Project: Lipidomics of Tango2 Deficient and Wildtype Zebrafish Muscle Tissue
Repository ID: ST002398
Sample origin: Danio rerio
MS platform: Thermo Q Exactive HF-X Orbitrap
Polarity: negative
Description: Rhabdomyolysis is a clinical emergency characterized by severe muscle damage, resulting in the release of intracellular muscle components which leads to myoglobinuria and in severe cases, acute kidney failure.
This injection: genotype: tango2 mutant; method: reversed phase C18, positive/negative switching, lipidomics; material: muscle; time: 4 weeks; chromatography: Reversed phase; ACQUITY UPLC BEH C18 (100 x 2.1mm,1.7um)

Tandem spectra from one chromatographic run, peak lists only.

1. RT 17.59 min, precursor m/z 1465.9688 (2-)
{"mzs": [138.533, 300.800, 415.850, 448.863, 524.184, 546.285, 564.061, 569.397, 701.763, 843.143, 853.463],
 "intensities": [50, 51, 66, 51, 58, 56, 54, 54, 100, 62, 57]}

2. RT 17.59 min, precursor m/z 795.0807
{"mzs": [60.945, 60.948, 710.547, 710.672, 795.077],
 "intensities": [59, 36, 85, 32, 100]}

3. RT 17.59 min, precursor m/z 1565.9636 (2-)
{"mzs": [142.993, 528.027, 710.709, 1305.952],
 "intensities": [28, 31, 100, 39]}

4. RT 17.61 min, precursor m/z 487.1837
{"mzs": [73.040, 85.040, 90.937, 173.058, 187.942, 259.107, 407.394, 426.986, 458.106, 487.184],
 "intensities": [69, 6, 3, 7, 3, 100, 4, 5, 4, 60]}

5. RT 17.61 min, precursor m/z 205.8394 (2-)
{"mzs": [123.877, 125.872, 157.863, 159.885, 160.842, 161.850, 162.893, 164.895, 174.861, 205.840, 219.080],
 "intensities": [2, 100, 25, 1, 28, 28, 4, 5, 3, 4, 1]}

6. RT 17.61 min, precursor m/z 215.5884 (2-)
{"mzs": [55.291, 60.586, 70.745, 80.183, 84.611, 115.920, 117.551, 122.893, 125.872, 126.880, 127.868, 128.995, 150.624, 153.127, 156.937, 157.863, 159.043, 166.992, 170.871, 171.102, 175.001, 182.860, 194.987, 195.005, 201.867, 219.085, 219.109],
 "intensities": [1, 2, 1, 1, 1, 1, 1, 2, 100, 7, 1, 2, 1, 1, 1, 28, 3, 4, 5, 1, 2, 11, 7, 2, 2, 4, 2]}

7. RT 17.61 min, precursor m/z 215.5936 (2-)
{"mzs": [60.584, 82.456, 99.925, 109.988, 116.996, 120.922, 122.893, 125.872, 126.881, 127.869, 128.995, 151.169, 157.862, 159.042, 166.992, 170.871, 182.859, 194.988, 195.005, 197.118, 201.866, 219.091],
 "intensities": [2, 1, 1, 1, 1, 1, 2, 100, 7, 1, 3, 1, 27, 2, 3, 4, 9, 5, 2, 1, 2, 5]}

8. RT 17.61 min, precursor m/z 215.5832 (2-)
{"mzs": [60.583, 78.918, 105.708, 115.920, 122.894, 125.872, 126.880, 127.870, 128.996, 153.128, 157.863, 159.042, 166.993, 170.871, 182.859, 194.987, 195.006, 197.119, 199.851, 201.866, 219.089, 225.812],
 "intensities": [2, 1, 1, 2, 2, 100, 7, 1, 2, 2, 24, 1, 4, 4, 13, 7, 2, 2, 1, 1, 5, 1]}

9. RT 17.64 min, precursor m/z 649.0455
{"mzs": [60.935, 60.939, 193.008, 213.015, 347.012, 367.020, 387.024, 398.050, 408.791, 435.023, 501.012, 580.052, 609.039, 629.042, 649.046],
 "intensities": [1, 2, 1, 2, 2, 2, 2, 1, 1, 17, 1, 3, 2, 3, 100]}

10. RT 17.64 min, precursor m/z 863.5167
{"mzs": [69.891, 72.966, 144.938, 205.868, 213.015, 218.160],
 "intensities": [17, 19, 18, 17, 56, 100]}

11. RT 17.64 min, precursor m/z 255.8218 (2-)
{"mzs": [68.995, 112.984, 161.889, 201.834, 217.851, 219.301, 219.845, 255.823],
 "intensities": [1, 3, 1, 2, 2, 1, 100, 2]}

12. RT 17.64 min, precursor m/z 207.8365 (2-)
{"mzs": [60.586, 99.925, 125.872, 127.869, 157.863, 159.860, 161.885, 162.839, 163.847, 163.986, 164.896, 176.859, 207.838, 218.999],
 "intensities": [1, 1, 55, 100, 14, 25, 4, 41, 40, 1, 3, 7, 5, 4]}

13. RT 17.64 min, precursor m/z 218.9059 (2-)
{"mzs": [54.284, 60.586, 128.870, 129.867, 130.888, 132.990, 142.012, 142.898, 143.899, 151.968, 154.992, 157.032, 157.885, 158.892, 159.893, 160.842, 170.987, 174.989, 175.037, 178.993, 186.889, 190.992, 198.982, 199.000, 200.893, 201.835, 202.887, 215.846],
 "intensities": [8, 10, 10, 21, 10, 20, 7, 21, 14, 7, 9, 7, 23, 29, 20, 100, 22, 69, 20, 28, 15, 18, 42, 28, 10, 15, 9, 10]}

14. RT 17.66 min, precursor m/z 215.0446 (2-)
{"mzs": [55.018, 57.072, 60.583, 73.649, 78.918, 84.309, 99.925, 111.610, 114.967, 116.995, 122.893, 125.872, 126.880, 128.995, 153.128, 157.863, 159.043, 164.997, 166.992, 170.870, 179.881, 182.859, 189.066, 194.987, 195.006, 201.867, 219.093, 219.119],
 "intensities": [2, 2, 2, 2, 2, 2, 2, 2, 2, 3, 3, 100, 5, 6, 4, 28, 4, 3, 12, 4, 2, 56, 2, 18, 4, 2, 3, 6]}

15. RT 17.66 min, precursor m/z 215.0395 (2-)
{"mzs": [59.163, 60.586, 99.925, 116.994, 121.752, 121.853, 122.893, 125.872, 126.880, 128.995, 149.001, 153.128, 157.863, 159.041, 166.992, 167.006, 170.870, 179.881, 182.859, 194.987, 195.006, 197.117, 201.865, 219.098],
 "intensities": [2, 2, 2, 4, 2, 2, 4, 100, 9, 5, 3, 2, 28, 4, 11, 2, 4, 2, 52, 16, 5, 2, 2, 7]}

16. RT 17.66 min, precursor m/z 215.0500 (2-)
{"mzs": [60.584, 60.732, 61.987, 78.918, 81.799, 99.925, 104.945, 114.616, 116.928, 125.872, 126.880, 128.995, 141.912, 153.128, 157.863, 159.043, 166.993, 170.870, 182.859, 186.898, 186.999, 194.988, 195.006, 197.118, 201.866, 219.094],
 "intensities": [2, 2, 2, 2, 2, 2, 2, 2, 2, 100, 7, 4, 2, 3, 27, 5, 9, 4, 52, 2, 2, 20, 4, 2, 3, 9]}

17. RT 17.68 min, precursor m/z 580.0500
{"mzs": [60.940, 67.005, 367.036, 428.078, 491.047, 511.045, 547.055, 559.031, 560.042, 580.050],
 "intensities": [2, 1, 10, 1, 1, 1, 1, 2, 2, 100]}

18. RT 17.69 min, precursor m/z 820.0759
{"mzs": [60.937, 263.140, 264.262, 702.550, 820.072],
 "intensities": [27, 11, 12, 12, 100]}

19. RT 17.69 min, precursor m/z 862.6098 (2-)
{"mzs": [60.935, 60.938, 61.678, 72.176, 135.910, 147.348, 209.944, 213.013, 301.711, 475.654, 495.230, 602.094, 702.809, 828.330],
 "intensities": [52, 83, 57, 57, 55, 53, 59, 100, 77, 63, 65, 56, 88, 61]}

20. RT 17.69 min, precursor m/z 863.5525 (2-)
{"mzs": [60.670, 62.209, 69.758, 71.086, 77.046, 87.822, 107.877, 140.055, 213.014, 217.029, 233.103, 282.244, 301.662, 558.883],
 "intensities": [26, 16, 19, 15, 17, 15, 15, 17, 21, 100, 14, 15, 18, 18]}

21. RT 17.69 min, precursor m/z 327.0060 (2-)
{"mzs": [60.373, 60.669, 64.315, 95.740, 162.470, 182.464, 199.851, 200.850, 217.005, 239.013, 240.990, 278.987, 286.992, 307.001, 327.006],
 "intensities": [2, 4, 2, 2, 2, 2, 3, 2, 11, 2, 2, 2, 10, 25, 100]}

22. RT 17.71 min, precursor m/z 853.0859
{"mzs": [213.014, 219.008, 361.792, 666.991, 699.814, 853.084],
 "intensities": [19, 66, 16, 15, 16, 100]}

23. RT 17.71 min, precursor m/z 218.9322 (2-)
{"mzs": [60.780, 127.870, 128.869, 129.867, 132.990, 142.898, 143.898, 146.437, 157.885, 158.892, 159.893, 160.842, 161.856, 170.987, 174.989, 175.038, 177.903, 178.993, 184.876, 186.888, 187.890, 190.992, 198.982, 199.000, 201.835, 215.753, 215.780, 215.846],
 "intensities": [13, 14, 9, 35, 13, 21, 19, 7, 19, 30, 27, 100, 8, 28, 72, 14, 9, 22, 12, 16, 9, 19, 35, 28, 28, 45, 29, 14]}

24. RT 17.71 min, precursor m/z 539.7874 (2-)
{"mzs": [51.740, 58.265, 58.955, 60.872, 64.447, 73.562, 91.561, 102.948, 118.943, 146.938, 155.368, 162.933, 174.878, 187.942, 188.063, 190.929, 215.237, 215.264, 218.869, 235.927, 236.879, 280.869, 296.864, 520.013],
 "intensities": [14, 13, 13, 26, 12, 14, 15, 38, 18, 100, 15, 22, 36, 37, 12, 44, 85, 95, 22, 15, 24, 32, 14, 20]}

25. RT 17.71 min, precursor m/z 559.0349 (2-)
{"mzs": [58.326, 60.871, 62.655, 67.489, 71.754, 74.782, 87.469, 129.667, 130.798, 196.841, 215.241, 276.153, 285.897, 367.361, 539.020, 559.036],
 "intensities": [1, 3, 2, 1, 2, 1, 1, 1, 2, 2, 23, 2, 2, 2, 3, 100]}

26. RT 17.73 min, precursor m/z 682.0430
{"mzs": [92.995, 105.918, 143.011, 213.014, 218.981, 229.010, 276.982, 300.157, 309.044, 355.309, 442.869, 453.034, 567.286, 650.050, 655.271, 682.045],
 "intensities": [5, 4, 25, 36, 17, 6, 4, 3, 4, 5, 3, 100, 4, 7, 4, 50]}

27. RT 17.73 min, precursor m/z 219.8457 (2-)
{"mzs": [60.589, 129.867, 143.898, 158.886, 159.894, 160.842, 161.856, 184.876, 187.888, 201.835, 201.880, 202.887, 215.845, 219.846],
 "intensities": [1, 3, 1, 1, 3, 12, 1, 1, 1, 3, 1, 1, 1, 100]}

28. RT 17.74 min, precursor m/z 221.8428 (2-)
{"mzs": [60.759, 99.925, 118.899, 121.029, 145.898, 147.902, 154.991, 160.886, 161.895, 162.839, 162.892, 176.837, 176.906, 177.034, 184.876, 186.873, 189.889, 202.887, 203.832, 203.875, 204.883, 215.937, 221.842, 239.853],
 "intensities": [1, 1, 1, 1, 2, 1, 1, 1, 2, 18, 1, 2, 1, 1, 1, 1, 1, 1, 3, 1, 1, 4, 100, 1]}

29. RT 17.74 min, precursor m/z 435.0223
{"mzs": [66.904, 233.010, 306.997, 327.006, 347.010, 367.015, 374.986, 395.000, 415.022, 435.023],
 "intensities": [1, 1, 1, 2, 2, 1, 1, 1, 3, 100]}

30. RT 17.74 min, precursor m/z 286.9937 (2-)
{"mzs": [53.417, 53.997, 59.024, 60.639, 66.054, 73.039, 126.970, 160.844, 174.029, 200.306, 216.989, 217.600, 218.986, 226.992, 236.995, 246.999, 266.984, 286.992, 305.004],
 "intensities": [2, 2, 3, 3, 2, 3, 2, 3, 2, 2, 5, 9, 2, 5, 6, 7, 23, 100, 3]}

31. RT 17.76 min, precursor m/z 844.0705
{"mzs": [64.006, 184.836, 215.966, 274.775, 287.762, 416.494],
 "intensities": [10, 10, 100, 11, 9, 10]}

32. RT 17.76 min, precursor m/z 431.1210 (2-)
{"mzs": [60.618, 63.904, 67.076, 67.640, 73.719, 92.567, 109.516, 130.607, 143.049, 171.057, 173.058, 185.087, 187.098, 199.037, 211.068, 218.105, 218.130, 229.538, 231.010, 231.075, 301.699, 370.994, 390.993, 411.004],
 "intensities": [6, 3, 3, 3, 4, 4, 3, 3, 4, 5, 46, 3, 4, 72, 3, 7, 10, 4, 7, 100, 4, 5, 9, 19]}

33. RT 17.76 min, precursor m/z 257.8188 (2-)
{"mzs": [203.832, 216.413, 219.846, 221.842, 257.820],
 "intensities": [2, 4, 47, 100, 3]}

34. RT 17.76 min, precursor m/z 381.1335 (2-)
{"mzs": [60.687, 60.959, 73.922, 96.959, 118.547, 130.992, 149.299, 154.053, 157.724, 157.804, 208.076, 216.766, 216.792, 240.066, 300.990, 340.983, 361.005, 381.134],
 "intensities": [6, 3, 2, 3, 3, 4, 3, 14, 3, 3, 13, 17, 7, 11, 3, 16, 6, 100]}

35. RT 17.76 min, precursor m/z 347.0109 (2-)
{"mzs": [55.617, 60.683, 60.686, 68.442, 68.996, 118.929, 165.742, 175.152, 189.104, 208.022, 216.753, 216.779, 259.445, 286.993, 306.998, 327.008, 347.012],
 "intensities": [3, 3, 3, 2, 3, 3, 2, 2, 5, 2, 11, 11, 2, 5, 11, 31, 100]}

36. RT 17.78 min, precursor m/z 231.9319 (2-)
{"mzs": [60.938, 84.938, 85.946, 89.590, 99.925, 100.933, 113.941, 115.920, 116.928, 127.870, 128.877, 128.927, 129.936, 141.936, 142.944, 143.951, 144.923, 147.946, 157.931, 158.939, 159.041, 159.859, 175.941, 181.896, 186.934, 187.942, 204.884, 218.923],
 "intensities": [5, 19, 6, 2, 90, 34, 7, 55, 50, 38, 5, 5, 31, 7, 34, 48, 22, 13, 9, 4, 2, 11, 100, 3, 47, 61, 3, 11]}

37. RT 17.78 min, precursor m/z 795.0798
{"mzs": [60.943, 60.946, 151.008, 301.715, 311.665, 578.744, 709.474, 795.077],
 "intensities": [63, 30, 25, 27, 30, 23, 55, 100]}

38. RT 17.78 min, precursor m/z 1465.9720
{"mzs": [124.539, 162.640, 165.611, 219.013, 240.405, 467.013, 611.630],
 "intensities": [19, 20, 22, 100, 21, 24, 21]}

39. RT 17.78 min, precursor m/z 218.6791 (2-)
{"mzs": [60.619, 64.710, 93.352, 113.075, 127.870, 128.878, 132.990, 142.898, 154.992, 157.885, 158.893, 159.860, 170.987, 174.989, 175.037, 178.992, 186.888, 190.992, 191.322, 198.982, 199.000, 203.039],
 "intensities": [11, 7, 6, 6, 100, 8, 11, 24, 13, 21, 45, 31, 19, 59, 16, 18, 13, 8, 7, 32, 27, 7]}

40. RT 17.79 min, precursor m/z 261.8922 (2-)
{"mzs": [56.111, 60.631, 99.925, 132.340, 146.055, 153.868, 160.842, 162.838, 166.866, 184.876, 202.887, 210.892, 218.033, 219.846, 220.853, 223.839, 224.907, 225.798, 225.836, 226.724, 228.903, 242.919, 243.809, 246.869, 261.893, 279.855],
 "intensities": [2, 2, 5, 2, 2, 5, 49, 3, 2, 4, 5, 10, 11, 100, 9, 24, 8, 6, 3, 2, 22, 21, 8, 42, 47, 2]}

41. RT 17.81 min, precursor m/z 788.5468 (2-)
{"mzs": [60.585, 60.634, 78.958, 93.715, 117.411, 137.344, 152.995, 194.406, 219.101, 283.264, 389.667],
 "intensities": [53, 22, 31, 25, 28, 25, 69, 27, 100, 89, 25]}

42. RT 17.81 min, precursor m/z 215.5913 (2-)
{"mzs": [99.925, 122.893, 125.872, 126.880, 127.869, 128.994, 157.863, 159.042, 166.992, 170.870, 182.859, 194.987, 195.006, 197.117, 201.866, 219.096],
 "intensities": [1, 2, 100, 8, 1, 1, 28, 1, 3, 4, 9, 4, 1, 1, 2, 4]}

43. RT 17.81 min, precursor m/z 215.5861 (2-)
{"mzs": [60.939, 99.925, 116.995, 120.922, 122.894, 125.872, 126.880, 128.995, 153.128, 157.862, 159.042, 166.992, 170.870, 182.860, 194.988, 195.006, 197.118, 201.867, 219.057, 219.087],
 "intensities": [1, 2, 1, 1, 3, 100, 8, 1, 1, 29, 1, 4, 3, 13, 5, 1, 1, 1, 1, 3]}

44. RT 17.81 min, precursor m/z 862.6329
{"mzs": [60.934, 60.937, 92.885, 213.015, 267.257, 274.269, 301.711, 401.136, 702.386],
 "intensities": [100, 52, 46, 77, 57, 58, 59, 44, 91]}

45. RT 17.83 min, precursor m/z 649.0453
{"mzs": [85.997, 213.014, 219.087, 347.011, 367.021, 387.027, 434.030, 435.024, 436.028, 580.051, 629.036, 649.046],
 "intensities": [1, 1, 3, 1, 1, 1, 1, 13, 1, 2, 3, 100]}

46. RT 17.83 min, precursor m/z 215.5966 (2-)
{"mzs": [60.614, 61.987, 115.920, 116.995, 122.893, 125.872, 126.880, 127.869, 128.995, 157.863, 159.043, 166.992, 170.870, 182.860, 194.988, 218.156],
 "intensities": [1, 1, 1, 1, 2, 100, 7, 2, 1, 28, 2, 3, 3, 8, 4, 5]}

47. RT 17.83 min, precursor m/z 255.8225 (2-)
{"mzs": [68.995, 112.985, 201.834, 217.851, 219.845, 255.823],
 "intensities": [1, 3, 2, 2, 100, 2]}

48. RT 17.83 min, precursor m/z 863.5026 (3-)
{"mzs": [435.019, 711.035],
 "intensities": [63, 100]}

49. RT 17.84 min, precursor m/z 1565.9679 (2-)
{"mzs": [128.021, 164.911, 468.731, 580.157, 711.074, 711.194, 726.832],
 "intensities": [43, 55, 51, 50, 100, 84, 47]}

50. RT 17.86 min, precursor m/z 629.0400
{"mzs": [60.940, 67.907, 128.833, 162.063, 170.137, 301.703, 340.329, 376.247, 609.034, 629.039],
 "intensities": [4, 1, 1, 2, 1, 5, 1, 2, 2, 100]}

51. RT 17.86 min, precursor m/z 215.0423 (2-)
{"mzs": [56.067, 59.271, 60.585, 61.988, 64.849, 116.995, 122.893, 125.872, 126.881, 128.995, 153.127, 157.863, 159.042, 166.992, 170.870, 171.102, 182.859, 186.897, 194.988, 195.005, 198.051, 219.097, 219.123, 221.983],
 "intensities": [1, 1, 2, 2, 1, 2, 4, 100, 5, 4, 2, 29, 3, 6, 4, 2, 40, 2, 14, 2, 1, 3, 4, 1]}
